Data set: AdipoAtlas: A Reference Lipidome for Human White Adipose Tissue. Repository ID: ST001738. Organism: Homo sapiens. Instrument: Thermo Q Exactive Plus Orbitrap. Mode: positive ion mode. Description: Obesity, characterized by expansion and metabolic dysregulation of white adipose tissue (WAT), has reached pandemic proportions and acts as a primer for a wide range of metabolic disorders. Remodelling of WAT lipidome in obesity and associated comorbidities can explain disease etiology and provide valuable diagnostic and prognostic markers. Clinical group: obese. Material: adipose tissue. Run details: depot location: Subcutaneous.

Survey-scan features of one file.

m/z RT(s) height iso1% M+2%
100.076 1035 4.2e6 - -
144.982 1037 9.9e6 - -
103.956 1037 2.5e6 - -
214.085 1039 2.3e6 - -
103.132 1040 9.8e6 - -
141.000 1041 7.5e6 - -
100.076 1042 4.3e6 - -
214.084 1042 2.6e6 - -
103.956 1042 2.5e6 - -
158.027 1044 2.4e7 - -
100.076 1044 4.4e6 - -
146.980 1045 4.6e6 - -
158.027 1046 2.4e7 - -
141.000 1046 7.7e6 - -
215.089 1046 2.5e6 - -
214.085 1046 2.1e6 - -
899.710 1048 2.8e6 69 -
158.027 1049 2.6e7 6 5
141.000 1051 7.6e6 - -
158.027 1051 2.6e7 7 -
100.076 1051 3.4e6 - -
214.084 1051 2.5e6 - -
226.952 1052 2.4e6 - -
159.011 1052 1.9e6 - -
873.694 1053 4.3e6 - -
103.956 1054 2.4e6 - -
874.697 1055 2.6e6 38 -
214.084 1055 2.6e6 - -
868.739 1056 1.1e7 63 21
146.980 1056 4.3e6 - -
889.668 1056 2.5e6 - -
797.663 1057 1.8e7 - -
813.637 1057 8.7e6 55 15
799.669 1057 2.9e6 - -
798.666 1060 9.8e6 - -
141.000 1060 7.6e6 8 -
103.956 1060 2.2e6 - -
158.027 1061 2.4e7 - -
894.754 1061 9.9e6 - -
118.087 1061 2.0e6 - -
